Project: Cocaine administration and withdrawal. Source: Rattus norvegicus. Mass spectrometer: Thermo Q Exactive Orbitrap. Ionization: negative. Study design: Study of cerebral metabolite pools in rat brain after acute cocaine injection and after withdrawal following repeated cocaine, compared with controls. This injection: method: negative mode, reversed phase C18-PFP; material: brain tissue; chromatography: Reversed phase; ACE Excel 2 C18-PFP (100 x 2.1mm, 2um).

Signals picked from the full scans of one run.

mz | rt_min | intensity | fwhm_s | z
392.6 | 5.82 | 1.3e4 | 7 | -
819.1 | 5.82 | 1.3e4 | 9 | -
355.1 | 5.82 | 1.2e4 | 8 | -
881.3 | 5.82 | 9.4e3 | 6 | -
679.5 | 5.82 | 7.1e3 | 4 | -
794.3 | 5.82 | 7.0e3 | 5 | -
249.2 | 5.82 | 6.9e3 | 12 | -
605.7 | 5.82 | 6.2e3 | 3 | -
756.6 | 5.82 | 5.5e3 | 5 | -
565.5 | 5.82 | 5.3e3 | 7 | -
705.5 | 5.82 | 5.2e3 | 3 | -
727.6 | 5.83 | 1.5e4 | 4 | -
957.5 | 5.83 | 1.5e4 | 3 | -
951.1 | 5.83 | 1.4e4 | 12 | -
917.3 | 5.83 | 1.2e4 | 8 | -
932.8 | 5.83 | 1.2e4 | 3 | -
349.5 | 5.83 | 9.2e3 | 5 | -
919.2 | 5.83 | 6.8e3 | 4 | -
429.3 | 5.83 | 6.7e3 | 3 | -
979.0 | 5.83 | 6.0e3 | 6 | -
803.7 | 5.83 | 5.6e3 | 5 | -
982.0 | 5.83 | 5.5e3 | 4 | -
534.5 | 5.84 | 3.3e4 | 12 | -
382.9 | 5.84 | 3.2e4 | 2 | 1
808.5 | 5.84 | 2.3e4 | 6 | -
227.2 | 5.84 | 2.1e4 | 3 | -
273.3 | 5.84 | 2.1e4 | 2 | -
805.1 | 5.84 | 1.9e4 | 4 | -
644.1 | 5.84 | 1.4e4 | 2 | -
975.2 | 5.84 | 1.3e4 | 7 | -
582.2 | 5.84 | 8.7e3 | 6 | 1
151.1 | 5.84 | 7.4e3 | 7 | -
568.0 | 5.84 | 6.8e3 | 2 | -
587.4 | 5.84 | 5.4e3 | 3 | -
714.5 | 5.84 | 5.4e3 | 5 | -
711.7 | 5.84 | 5.0e3 | 2 | -
891.4 | 5.84 | 3.4e4 | 5 | -
636.2 | 5.84 | 2.3e4 | 9 | -
889.9 | 5.84 | 1.9e4 | 2 | -
556.1 | 5.84 | 1.8e4 | 2 | 1
368.6 | 5.84 | 1.2e4 | 3 | -
382.4 | 5.84 | 1.2e4 | 3 | -
967.4 | 5.84 | 1.1e4 | 6 | -
443.5 | 5.84 | 9.5e3 | 4 | -
397.6 | 5.84 | 9.3e3 | 5 | -
641.2 | 5.84 | 9.1e3 | 4 | -
379.4 | 5.84 | 8.8e3 | 2 | -
610.7 | 5.84 | 8.8e3 | 2 | -
369.4 | 5.84 | 7.9e3 | 2 | -
593.5 | 5.84 | 7.8e3 | 2 | -
838.1 | 5.84 | 7.6e3 | 5 | -
912.2 | 5.84 | 7.0e3 | 6 | -
399.6 | 5.84 | 7.0e3 | 2 | -
627.3 | 5.84 | 6.5e3 | 7 | -
749.6 | 5.84 | 6.3e3 | 13 | -
569.5 | 5.84 | 5.9e3 | 4 | -
917.9 | 5.84 | 5.8e3 | 4 | -
618.8 | 5.84 | 5.8e3 | 3 | -
570.0 | 5.85 | 2.7e4 | 2 | -
791.7 | 5.85 | 1.9e4 | 2 | -
843.7 | 5.85 | 1.8e4 | 3 | -
897.1 | 5.85 | 1.4e4 | 3 | 1
675.2 | 5.85 | 1.4e4 | 2 | -
908.0 | 5.85 | 1.3e4 | 8 | -
841.2 | 5.85 | 1.2e4 | 4 | 1
735.1 | 5.85 | 8.6e3 | 4 | -
265.3 | 5.85 | 8.6e3 | 4 | -
767.4 | 5.85 | 7.7e3 | 4 | -
667.4 | 5.85 | 7.3e3 | 5 | 1
358.3 | 5.85 | 6.9e3 | 4 | -
588.1 | 5.85 | 6.5e3 | 5 | -
995.0 | 5.85 | 6.2e3 | 3 | -
138.1 | 5.85 | 6.0e3 | 10 | -
935.7 | 5.85 | 5.9e3 | 5 | -
775.7 | 5.86 | 1.6e4 | 6 | -
944.0 | 5.86 | 1.5e4 | 2 | -
85.0 | 5.86 | 1.2e4 | 12 | -
913.6 | 5.86 | 9.3e3 | 6 | -
524.6 | 5.86 | 7.9e3 | 7 | -
942.4 | 5.86 | 6.9e3 | 8 | -
677.2 | 5.86 | 2.0e4 | 18 | -
905.2 | 5.86 | 1.6e4 | 4 | -
916.9 | 5.86 | 1.6e4 | 3 | -
809.5 | 5.86 | 1.4e4 | 2 | -
865.1 | 5.86 | 9.2e3 | 8 | -
423.3 | 5.86 | 8.4e3 | 4 | -
829.0 | 5.86 | 8.3e3 | 3 | -
958.1 | 5.86 | 8.0e3 | 3 | -
341.3 | 5.86 | 7.4e3 | 2 | -
802.9 | 5.86 | 5.6e3 | 7 | -
781.4 | 5.86 | 5.5e3 | 4 | -
899.1 | 5.86 | 5.3e3 | 4 | -
713.5 | 5.86 | 5.1e3 | 4 | -
952.1 | 5.87 | 3.6e4 | 13 | -
896.2 | 5.87 | 1.4e4 | 11 | -
792.3 | 5.87 | 1.3e4 | 5 | -
853.5 | 5.87 | 1.2e4 | 7 | -
507.5 | 5.87 | 1.1e4 | 6 | -
398.0 | 5.87 | 9.3e3 | 7 | -
968.7 | 5.87 | 8.5e3 | 5 | -
